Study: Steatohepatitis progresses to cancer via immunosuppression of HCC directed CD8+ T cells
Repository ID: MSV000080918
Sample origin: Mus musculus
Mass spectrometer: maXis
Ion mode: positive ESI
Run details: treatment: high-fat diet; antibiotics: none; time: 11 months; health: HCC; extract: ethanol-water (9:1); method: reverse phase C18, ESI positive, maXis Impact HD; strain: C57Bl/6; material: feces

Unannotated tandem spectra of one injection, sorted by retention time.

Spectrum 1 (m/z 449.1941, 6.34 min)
vs (>70%): m/z 449.1931
m (10-30%): m/z 125.9329
w (<10%): m/z 83.0865; 119.0843; 228.0833; 259.1216; 275.1180; 275.1573; 276.0081; 296.1469; 312.2394; 358.6576; 385.2300; 416.9188; 431.2167; 431.3148; 446.3170; 447.2849

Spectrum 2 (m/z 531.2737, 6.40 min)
vs (>70%): m/z 119.0854
m (10-30%): m/z 133.0650; 263.1264; 531.2735
w (<10%): m/z 91.0535; 111.0485; 118.0886; 120.0890; 135.0814; 142.0232; 199.1134; 264.1282; 307.1153; 397.1956; 398.2072; 411.1799; 415.2172; 437.1875

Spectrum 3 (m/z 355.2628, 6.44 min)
vs (>70%): m/z 355.2600
m (10-30%): m/z 109.1017; 135.1169; 145.0986; 147.1147; 159.1161; 187.1488; 193.1191; 213.1619; 245.2329; 289.2151; 313.2170; 337.2455
w (<10%): m/z 133.0961; 161.1296; 277.2195; 295.2462; 335.1890

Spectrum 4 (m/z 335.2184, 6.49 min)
vs (>70%): m/z 335.2201
m (10-30%): m/z 85.0561; 99.0844; 111.0276; 116.0228; 121.0665; 142.0157; 194.0608; 195.0677; 258.1578; 266.9464; 282.0445; 287.1957; 292.6915; 295.2094; 319.2333
w (<10%): m/z 193.0882; 262.1849

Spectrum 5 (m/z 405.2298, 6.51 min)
vs (>70%): m/z 359.1900
s (30-70%): m/z 353.2528; 371.2575
m (10-30%): m/z 81.0691; 95.0836; 113.0270; 123.0770; 147.1156; 149.1328; 169.0983; 193.1263; 211.1489; 265.3224; 277.2142; 305.2562; 339.2241; 387.2116; 403.2015

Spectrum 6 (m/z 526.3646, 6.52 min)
vs (>70%): m/z 142.0251
m (10-30%): m/z 143.0262; 367.3340
w (<10%): m/z 95.0863; 111.1152; 119.0866; 149.1340; 161.1303; 173.1342; 237.1479; 255.2123; 257.2247; 283.2498; 368.3434; 385.3495; 487.3393; 489.3552; 523.3289

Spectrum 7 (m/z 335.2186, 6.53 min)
vs (>70%): m/z 335.2206
w (<10%): m/z 126.1294; 133.0991; 135.0814; 137.1326; 145.1003; 155.1026; 168.0977; 195.0191; 235.1234; 252.9956; 280.1669; 297.1804; 311.7268; 315.1941; 317.0678; 319.2261; 325.2256

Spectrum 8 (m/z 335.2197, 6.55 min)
vs (>70%): m/z 335.2192
m (10-30%): m/z 173.0599; 173.1276; 176.1015; 213.0420; 227.2012; 263.0869; 307.1539; 324.2052; 326.1772; 333.1810; 333.2120
w (<10%): m/z 83.0852; 123.0429; 133.0574; 209.0898; 294.2447; 317.2062

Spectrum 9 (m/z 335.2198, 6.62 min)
vs (>70%): m/z 335.2188
w (<10%): m/z 84.0794; 127.8817; 173.0155; 205.1528; 205.2005; 229.0725; 242.0810; 259.1981; 263.1602; 277.2177; 301.2114; 322.1901; 322.3361; 326.9190; 328.8343; 329.1921; 333.2064

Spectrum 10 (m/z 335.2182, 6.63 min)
vs (>70%): m/z 335.2177
m (10-30%): m/z 333.2111
w (<10%): m/z 81.0691; 159.0301; 187.1356; 189.1313; 211.0648; 221.0871; 239.1489; 239.1749; 242.1043; 272.2101; 273.0962; 291.1797; 293.1704; 303.1812; 317.2053; 333.6577

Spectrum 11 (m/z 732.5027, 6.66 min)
vs (>70%): m/z 318.3008; 337.2335
m (10-30%): m/z 282.2780; 319.3035; 335.2176; 336.2236; 338.2317
w (<10%): m/z 108.0925; 161.1342; 179.1755; 300.2917; 339.2485; 344.6725; 351.1841; 357.2747; 437.1855; 729.4621; 732.5115

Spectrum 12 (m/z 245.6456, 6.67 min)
vs (>70%): m/z 225.1316; 234.1358
s (30-70%): m/z 147.1165; 237.1435
m (10-30%): m/z 79.0532; 93.0681; 120.0770; 144.0629; 146.1087; 149.1357; 168.0802; 178.0933; 185.1348; 193.0702; 197.1009; 209.0845; 217.0778; 220.2752

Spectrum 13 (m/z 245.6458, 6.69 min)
vs (>70%): m/z 225.1326
s (30-70%): m/z 234.1366; 243.1469
m (10-30%): m/z 95.0817; 101.0586; 109.0996; 124.0935; 131.0875; 136.0465; 173.0931; 179.0400; 204.0617; 204.1101; 207.0694; 207.1125; 210.1180; 234.8412; 237.1339

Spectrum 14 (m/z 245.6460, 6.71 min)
vs (>70%): m/z 234.1380
s (30-70%): m/z 164.0799; 184.0931; 225.1373
m (10-30%): m/z 107.0874; 127.0538; 137.0947; 168.0871; 184.1165; 190.0976; 199.0482; 204.1084; 213.0321; 221.0742; 227.1943; 228.1358; 233.1284; 234.8424

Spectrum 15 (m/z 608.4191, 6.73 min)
vs (>70%): m/z 357.2785; 608.4186
s (30-70%): m/z 431.2453; 449.2593
m (10-30%): m/z 358.2790; 413.2369; 414.2372; 450.2577; 467.2690; 599.4116
w (<10%): m/z 121.0993; 175.1517; 215.1800; 359.2861; 395.2265; 432.2500; 468.2753; 599.9213

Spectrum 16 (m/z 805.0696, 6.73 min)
vs (>70%): m/z 415.2813
m (10-30%): m/z 357.2780; 413.2648; 416.2848; 433.2908; 608.4211; 608.9214
w (<10%): m/z 329.2453; 347.2550; 358.2828; 431.2450; 432.2498; 434.2947; 449.2567; 450.2685; 467.2694; 609.4257; 609.9261

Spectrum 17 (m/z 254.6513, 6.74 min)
vs (>70%): m/z 225.1337; 234.1401
s (30-70%): m/z 198.1078
m (10-30%): m/z 79.0551; 83.0808; 91.0518; 133.0995; 159.1227; 170.0807; 175.0874; 185.1004; 201.1060; 216.1341; 219.0665; 225.2681; 230.1296; 233.1329; 243.0719

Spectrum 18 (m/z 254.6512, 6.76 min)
vs (>70%): m/z 225.1347; 234.1382
m (10-30%): m/z 93.0682; 119.0861; 130.0524; 134.0556; 135.0574; 137.0512; 143.0576; 177.0865; 205.9426; 217.0795; 219.0657; 221.0838; 246.1489
w (<10%): m/z 107.0882; 184.0920; 207.1146

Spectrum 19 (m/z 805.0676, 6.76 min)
vs (>70%): m/z 415.2808
m (10-30%): m/z 357.2801; 416.2844; 433.2921; 608.4198; 608.9180
w (<10%): m/z 329.2473; 347.2578; 358.2796; 411.2221; 413.2620; 417.2908; 431.2478; 434.2920; 449.2569; 467.2662; 609.4235; 609.9198

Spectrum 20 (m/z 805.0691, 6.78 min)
vs (>70%): m/z 415.2810
m (10-30%): m/z 357.2787; 416.2827; 433.2915; 608.4200; 608.9216
w (<10%): m/z 329.2454; 330.2472; 358.2834; 411.2206; 413.2664; 417.2876; 431.2504; 434.2962; 449.2532; 467.2657; 609.4246; 609.9145

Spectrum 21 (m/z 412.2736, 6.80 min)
vs (>70%): m/z 357.2779
m (10-30%): m/z 135.0798; 275.1959; 329.2457; 358.2792; 359.2842; 412.2695
w (<10%): m/z 119.0887; 123.1134; 161.1404; 175.1471; 196.1450; 201.1625; 223.1680; 253.1975; 328.2287; 347.2523; 404.2798

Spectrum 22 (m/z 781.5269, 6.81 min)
vs (>70%): m/z 357.2791
m (10-30%): m/z 307.2626; 358.2824; 375.2893
w (<10%): m/z 135.1180; 161.1310; 163.1490; 195.1374; 215.1799; 221.1536; 243.2095; 247.1704; 261.1857; 308.2702; 339.2693; 376.2938; 393.2993; 767.5782

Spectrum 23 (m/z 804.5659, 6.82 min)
vs (>70%): m/z 415.2810
m (10-30%): m/z 329.2438; 357.2776; 411.2184; 416.2851; 433.2921; 608.4161; 608.9235
w (<10%): m/z 347.2545; 348.2607; 410.3284; 412.2213; 413.2682; 414.2647; 415.2319; 431.2437; 434.2943; 609.4266

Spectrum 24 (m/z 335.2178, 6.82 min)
vs (>70%): m/z 335.2180
s (30-70%): m/z 333.2103
m (10-30%): m/z 125.1258; 221.1562; 245.1119; 291.1832; 333.1774
w (<10%): m/z 119.0488; 136.0654; 185.0450; 259.0890; 283.1820; 289.1523; 290.1628; 296.7106; 301.2013; 319.1562; 324.1491

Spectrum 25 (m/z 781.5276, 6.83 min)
vs (>70%): m/z 357.2786
s (30-70%): m/z 307.2627
m (10-30%): m/z 308.2662; 358.2821; 375.2893
w (<10%): m/z 147.1175; 161.1312; 163.1497; 173.1321; 195.1365; 215.1802; 221.1534; 243.2106; 261.1859; 261.2214; 321.2536; 339.2692; 767.5797

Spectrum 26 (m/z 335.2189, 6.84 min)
vs (>70%): m/z 335.2181
s (30-70%): m/z 333.2062
m (10-30%): m/z 124.1250; 137.0281; 161.0974; 274.2047; 319.2106
w (<10%): m/z 107.0510; 117.0715; 129.0919; 198.8949; 232.9739; 261.1642; 281.2447; 286.1800; 289.2076; 300.1928; 320.2188

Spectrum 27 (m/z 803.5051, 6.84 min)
vs (>70%): m/z 415.2830
s (30-70%): m/z 329.2449; 347.2553
m (10-30%): m/z 357.2826; 411.2161; 416.2847; 433.2898
w (<10%): m/z 307.2598; 330.2484; 348.2606; 358.2867; 409.2536; 412.2232; 413.2617; 414.2653; 608.4150; 608.9261; 609.4256

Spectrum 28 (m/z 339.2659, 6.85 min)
vs (>70%): m/z 337.2328
s (30-70%): m/z 339.2673
m (10-30%): m/z 273.7037; 321.1855; 321.2573; 337.2803
w (<10%): m/z 103.0350; 125.0985; 150.0704; 159.1178; 250.2701; 252.1325; 253.1898; 274.2157; 285.2398; 292.2369; 309.1969; 319.2390

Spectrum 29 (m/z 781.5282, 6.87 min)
vs (>70%): m/z 307.2641; 357.2783
m (10-30%): m/z 308.2691; 358.2807; 375.2908
w (<10%): m/z 123.1181; 135.1148; 149.1329; 175.1495; 177.1645; 195.1353; 221.1558; 229.1990; 243.2106; 261.2164; 263.2047; 339.2647; 393.2525

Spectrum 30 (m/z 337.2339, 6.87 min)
vs (>70%): m/z 337.2336
s (30-70%): m/z 335.2176
m (10-30%): m/z 163.1167; 273.7059; 321.1832; 321.2585
w (<10%): m/z 121.1061; 137.0939; 147.1137; 152.0881; 161.1303; 181.0961; 188.0699; 219.1321; 229.1184; 258.2338; 274.2052; 324.6583

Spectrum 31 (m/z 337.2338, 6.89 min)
vs (>70%): m/z 337.2359
s (30-70%): m/z 335.2157
m (10-30%): m/z 151.0654; 263.1678; 277.0756; 319.2323
w (<10%): m/z 107.0787; 154.9425; 261.2135; 271.1919; 280.6914; 285.1411; 317.1214; 321.1865; 321.2408; 322.1821; 335.2654; 335.2891

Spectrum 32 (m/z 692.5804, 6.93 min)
vs (>70%): m/z 282.2813; 300.2895
m (10-30%): m/z 264.2676; 283.2797; 301.2913
w (<10%): m/z 175.1475; 198.2247; 252.2718; 277.2158; 282.2043; 302.3004; 357.2794; 415.2795; 461.1427; 611.4185; 626.0283; 677.4283; 692.5804

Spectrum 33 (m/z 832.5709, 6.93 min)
vs (>70%): m/z 440.2767
s (30-70%): m/z 299.2583
m (10-30%): m/z 437.1943; 441.2799
w (<10%): m/z 142.0290; 155.0139; 261.2282; 300.2611; 323.2629; 346.0983; 357.2757; 358.3247; 379.2199; 380.2122; 422.2638; 438.1904; 442.2856; 640.3250

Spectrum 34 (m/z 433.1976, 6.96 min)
vs (>70%): m/z 433.2003
s (30-70%): m/z 323.2012
m (10-30%): m/z 79.0538; 93.0687; 369.2349; 370.2369; 397.2929; 412.2676; 414.2359; 421.2802; 431.2756
w (<10%): m/z 124.0835; 153.0177; 165.0933; 165.1282; 275.1601; 281.2363; 431.3214

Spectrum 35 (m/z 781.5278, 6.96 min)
vs (>70%): m/z 307.2635
m (10-30%): m/z 308.2680; 357.2786; 393.2589
w (<10%): m/z 117.0773; 121.1037; 135.1186; 163.1491; 173.1370; 175.1479; 187.1538; 195.1376; 243.2139; 249.1884; 305.8503; 309.2763; 358.2811; 781.5212

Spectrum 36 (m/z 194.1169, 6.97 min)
vs (>70%): m/z 194.1193
m (10-30%): m/z 108.0656; 151.0982; 167.0734
w (<10%): m/z 116.9665; 135.0467; 179.1028

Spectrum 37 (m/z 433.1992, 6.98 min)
vs (>70%): m/z 433.1981
m (10-30%): m/z 323.1991; 369.2380; 431.2399; 431.2737
w (<10%): m/z 153.0676; 186.0938; 201.1633; 227.1776; 253.1715; 263.2008; 321.2050; 367.0162; 385.3153; 387.2198; 415.3177; 416.2974; 431.3178

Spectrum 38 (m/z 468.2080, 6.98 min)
vs (>70%): m/z 430.3096; 445.1941
s (30-70%): m/z 381.2291; 448.3209; 466.3376
m (10-30%): m/z 75.0272; 229.1549; 335.1898; 399.2401; 427.1733; 431.3127; 446.1928; 449.3307; 463.2005; 466.2821
w (<10%): m/z 185.1338; 432.3171; 465.3094

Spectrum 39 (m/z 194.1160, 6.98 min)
vs (>70%): m/z 194.1164
m (10-30%): m/z 135.0449
w (<10%): m/z 149.0506; 166.1347; 171.0856

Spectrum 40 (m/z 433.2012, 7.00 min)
vs (>70%): m/z 433.1967
s (30-70%): m/z 323.1962
m (10-30%): m/z 139.1085; 369.2382; 431.2848
w (<10%): m/z 97.0271; 155.0650; 161.1344; 162.0647; 213.1678; 308.2843; 342.2676; 370.2336; 384.1639; 395.2772; 397.3100; 413.3118; 417.3681

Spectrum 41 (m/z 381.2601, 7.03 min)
vs (>70%): m/z 381.2599
m (10-30%): m/z 154.1245; 379.2410
w (<10%): m/z 111.0433; 126.0231; 133.1015; 139.1135; 151.0562; 174.0908; 191.1001; 219.2072; 267.0961; 312.1402; 349.1633; 360.0276; 364.3195; 371.1855; 371.7666

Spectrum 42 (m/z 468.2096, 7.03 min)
vs (>70%): m/z 445.1952
s (30-70%): m/z 335.1925; 353.1987; 381.2359; 399.2417; 430.3094; 431.3223; 446.1910; 448.3283; 463.1983
m (10-30%): m/z 199.1548; 201.1166; 337.2037; 363.2252; 382.2334; 427.1719; 430.2696; 466.2978

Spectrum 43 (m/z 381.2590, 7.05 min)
vs (>70%): m/z 381.2622
m (10-30%): m/z 117.0704; 123.1151; 171.0701; 344.1602
w (<10%): m/z 79.0542; 84.0761; 121.0976; 125.0996; 134.0983; 152.1630; 165.0610; 308.6830; 337.1842; 339.1557; 350.1671; 355.2751; 362.2953

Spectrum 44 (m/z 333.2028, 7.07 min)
vs (>70%): m/z 333.2034
m (10-30%): m/z 135.0842; 147.1167; 196.9707; 244.0939; 246.1035; 273.1464; 298.1751; 307.1892; 310.1830; 312.1723; 323.1972; 329.1132
w (<10%): m/z 107.0708; 221.9839; 248.0825; 319.1626; 331.2066

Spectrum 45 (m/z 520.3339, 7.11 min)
vs (>70%): m/z 184.0733; 520.3400
s (30-70%): m/z 517.3204
m (10-30%): m/z 124.9993; 498.5290; 502.3369; 518.3064
w (<10%): m/z 191.1119; 199.1692; 211.1417; 233.1179; 284.3005; 343.2259; 367.2270; 403.2775; 499.3795; 501.3250; 516.2222

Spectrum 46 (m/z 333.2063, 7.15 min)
vs (>70%): m/z 333.2021
m (10-30%): m/z 315.2275; 323.1597
w (<10%): m/z 83.0842; 136.0743; 139.1133; 176.1052; 211.0995; 244.3013; 261.1837; 275.2735; 279.1347; 296.1245; 297.2031; 299.2561; 314.6908; 319.2389; 324.2087

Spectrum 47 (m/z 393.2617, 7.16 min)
vs (>70%): m/z 391.2431; 393.2610
w (<10%): m/z 85.0977; 107.0888; 109.0988; 147.1069; 149.0253; 171.1324; 191.1023; 214.8347; 232.9895; 235.1720; 246.1599; 270.0921; 273.2325; 352.1114; 376.6501; 391.2033

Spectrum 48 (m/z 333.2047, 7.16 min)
vs (>70%): m/z 333.2055
m (10-30%): m/z 81.0737; 95.0855; 165.0529; 180.0307; 220.0421; 235.1283; 241.0396; 275.2706; 284.2984; 285.8944; 323.1591; 323.2071; 324.7720; 325.1802; 331.2434; 331.3011
w (<10%): m/z 143.1191

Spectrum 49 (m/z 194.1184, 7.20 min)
vs (>70%): m/z 194.1172
m (10-30%): m/z 135.0421
w (<10%): m/z 133.0092; 134.0685; 167.1430; 179.1756

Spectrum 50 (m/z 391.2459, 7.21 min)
vs (>70%): m/z 391.2478
m (10-30%): m/z 371.2981
w (<10%): m/z 96.0894; 155.1720; 167.0341; 179.1857; 199.1440; 245.2317; 261.2195; 317.2745; 333.1836; 341.2188; 356.2677; 372.2166; 373.2707; 374.2777; 389.2399; 389.2678

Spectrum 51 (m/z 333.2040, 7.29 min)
vs (>70%): m/z 333.2008
s (30-70%): m/z 331.1900
m (10-30%): m/z 107.0858; 137.0223; 187.0095; 229.0758; 245.0704; 246.1936; 247.0571; 247.0846; 247.1594; 251.2109; 265.1066; 277.2218; 302.6699; 315.1732; 323.1992; 325.1640

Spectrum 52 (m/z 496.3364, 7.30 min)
vs (>70%): m/z 184.0744; 496.3398
m (10-30%): m/z 479.3304
w (<10%): m/z 91.9494; 182.9540; 185.0744; 189.1651; 195.0037; 214.0506; 331.2650; 338.1454; 380.0251; 382.1109; 419.3173; 478.3207; 493.2457; 493.3139; 494.3456

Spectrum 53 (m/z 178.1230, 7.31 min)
vs (>70%): m/z 178.1207
m (10-30%): m/z 92.0534; 115.9995
w (<10%): m/z 119.0461; 156.0400; 159.0083; 167.0224

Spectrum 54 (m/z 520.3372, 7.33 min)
vs (>70%): m/z 184.0716; 520.3363
s (30-70%): m/z 518.3251
m (10-30%): m/z 146.9761; 277.2206; 501.3030; 517.3156; 517.3823
w (<10%): m/z 104.1093; 133.1070; 189.1238; 325.2071; 387.2654; 446.3335; 459.2525; 478.1562; 505.3497; 518.2573

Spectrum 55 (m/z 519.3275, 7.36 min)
vs (>70%): m/z 519.3287
s (30-70%): m/z 184.0730; 517.3139
m (10-30%): m/z 146.9802; 501.3201; 516.2841; 517.3769
w (<10%): m/z 86.0970; 103.9085; 109.1045; 199.1485; 243.0903; 313.2684; 339.0930; 377.1856; 507.4920; 516.2379; 516.3511

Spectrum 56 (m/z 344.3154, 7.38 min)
vs (>70%): m/z 344.3126
m (10-30%): m/z 130.0092; 282.2737; 301.2936; 314.1826
w (<10%): m/z 85.0993; 88.0750; 107.0628; 134.0968; 161.0911; 167.0918; 226.0944; 290.0210; 291.2805; 300.2894; 308.9476; 312.6835; 342.2336

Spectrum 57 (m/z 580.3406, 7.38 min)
vs (>70%): m/z 580.3444
s (30-70%): m/z 179.0519; 277.2118; 577.3643
m (10-30%): m/z 95.0870; 107.0863; 161.1310; 162.0184; 179.0306; 199.1542; 225.1539; 249.1907; 251.2007; 257.1817; 308.0954; 577.4152; 578.3242; 578.4083

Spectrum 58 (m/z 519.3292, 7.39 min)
vs (>70%): m/z 519.3307
m (10-30%): m/z 184.0737; 517.3145
w (<10%): m/z 104.1060; 151.0730; 179.1485; 227.8206; 279.2325; 288.1954; 315.2447; 379.3046; 428.9684; 480.8292; 488.2921; 499.3757; 503.3323; 516.3285; 517.3915

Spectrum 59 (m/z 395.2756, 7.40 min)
vs (>70%): m/z 395.2746
m (10-30%): m/z 393.2622
w (<10%): m/z 85.0262; 123.0835; 147.9766; 175.1136; 184.0725; 254.1527; 255.1721; 294.1861; 310.1793; 315.0826; 331.1396; 357.1614; 366.1561; 387.7148; 393.1938; 393.7414

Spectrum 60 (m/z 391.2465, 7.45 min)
vs (>70%): m/z 391.2439
w (<10%): m/z 81.0732; 168.0440; 197.1288; 222.1538; 239.1743; 244.0997; 276.0722; 281.1516; 295.8149; 309.1467; 309.2538; 313.1758; 339.2518; 351.1602; 367.1910; 371.6987; 373.2383

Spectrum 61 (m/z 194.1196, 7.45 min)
vs (>70%): m/z 194.1185
m (10-30%): m/z 135.0435; 147.1147
w (<10%): m/z 121.1012; 136.0469

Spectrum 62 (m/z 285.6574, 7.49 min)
vs (>70%): m/z 154.9438; 277.1504
s (30-70%): m/z 95.0857; 136.9319; 149.0051; 150.0163; 153.0231; 155.1823; 162.9458; 172.9521; 184.0500; 198.9686; 223.0251; 238.1171; 238.9670; 254.9968; 276.7390
m (10-30%): m/z 96.0897

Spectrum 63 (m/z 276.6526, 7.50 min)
vs (>70%): m/z 95.0839; 123.1176
s (30-70%): m/z 97.0628; 116.9859; 118.9212; 121.1009; 151.1109; 164.1536; 167.1032; 170.9090; 201.1629; 209.1506; 210.9402; 216.9824; 258.1393; 261.2263; 266.1468; 274.2788

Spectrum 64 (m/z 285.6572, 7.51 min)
vs (>70%): m/z 97.1021; 210.9678
s (30-70%): m/z 81.0690; 112.9917; 118.9179; 119.0449; 149.0102; 160.0264; 162.9462; 166.0700; 168.1417; 172.1380; 184.0854; 213.9471; 234.1052; 243.1332; 259.0399; 276.8604

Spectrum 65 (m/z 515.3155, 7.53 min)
vs (>70%): m/z 459.2492
s (30-70%): m/z 104.1059; 515.3173
m (10-30%): m/z 313.2752; 460.2451
w (<10%): m/z 146.9827; 153.0909; 192.9559; 199.0633; 324.8322; 326.2090; 373.4525; 457.6506; 457.7772; 479.3309; 480.2760; 496.3393; 513.3591

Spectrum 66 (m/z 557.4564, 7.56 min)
vs (>70%): m/z 557.4542
m (10-30%): m/z 279.2329; 496.3440; 521.4323; 539.4420
w (<10%): m/z 201.1615; 275.1981; 285.2201; 299.0997; 315.1971; 374.3164; 406.7554; 426.2950; 427.3176; 449.2029; 540.4570; 555.3189; 555.4184

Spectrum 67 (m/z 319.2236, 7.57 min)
vs (>70%): m/z 319.2267
m (10-30%): m/z 277.1534
w (<10%): m/z 134.0605; 143.0764; 177.8089; 180.9580; 184.0747; 191.1399; 209.1317; 214.1015; 215.2072; 297.8961; 299.2589; 301.2170; 302.2120; 309.1794; 317.2051; 317.2530

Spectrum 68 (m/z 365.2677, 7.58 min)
vs (>70%): m/z 365.2656
s (30-70%): m/z 363.2499
m (10-30%): m/z 145.1057; 147.1145; 149.0219; 154.0781; 277.2170; 322.2034; 340.6598; 353.2965
w (<10%): m/z 97.0993; 125.0505; 173.0077; 199.1389; 200.1641; 320.2359; 323.1864; 335.1883

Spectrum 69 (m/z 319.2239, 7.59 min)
vs (>70%): m/z 319.2243
m (10-30%): m/z 301.2117
w (<10%): m/z 81.0706; 118.0852; 133.0695; 149.0014; 153.0232; 153.0734; 167.0242; 185.1327; 192.9533; 276.1248; 296.6816; 302.6808; 313.2128; 317.2113; 317.2532; 317.3299

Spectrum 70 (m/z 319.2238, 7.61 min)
vs (>70%): m/z 319.2249
m (10-30%): m/z 79.0556; 301.2115
w (<10%): m/z 111.1193; 135.1093; 169.1001; 217.1580; 221.0262; 223.1910; 236.1565; 260.1373; 275.1154; 281.1424; 286.0997; 296.6831; 302.2158; 307.0992; 317.2221

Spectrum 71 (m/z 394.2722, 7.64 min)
vs (>70%): m/z 95.0847; 109.0994; 191.1789; 223.1644; 270.7016; 348.1894; 376.2992
s (30-70%): m/z 136.9335; 147.1401; 149.1325; 151.0180; 210.0693; 212.1375; 235.1713; 262.1174; 269.1501; 279.2375; 379.2952

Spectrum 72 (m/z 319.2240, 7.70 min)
vs (>70%): m/z 317.2089; 319.2262
s (30-70%): m/z 301.2184
m (10-30%): m/z 81.0417; 99.0820; 107.0508; 119.0133; 123.1113; 226.0976; 235.1653; 248.1452; 301.0577; 309.2116; 317.0973
w (<10%): m/z 121.8419; 135.1162; 193.1176; 255.0891

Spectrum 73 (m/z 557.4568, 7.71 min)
vs (>70%): m/z 557.4530
m (10-30%): m/z 95.0890; 144.0679; 161.1347; 180.1021; 207.7877; 247.1736; 271.2097; 314.9290; 364.2843; 369.3169; 427.4692; 490.8104; 496.2256; 520.4120; 521.4360; 539.4437; 555.3558

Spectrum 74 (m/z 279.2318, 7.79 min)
vs (>70%): m/z 279.2338
s (30-70%): m/z 95.0858
m (10-30%): m/z 81.0700; 83.0856; 109.0992; 123.1228; 127.0734; 135.1154; 137.1308; 151.1522; 163.1451; 184.0734; 187.1577; 189.1715; 245.2238; 261.2190; 263.2403; 269.1609
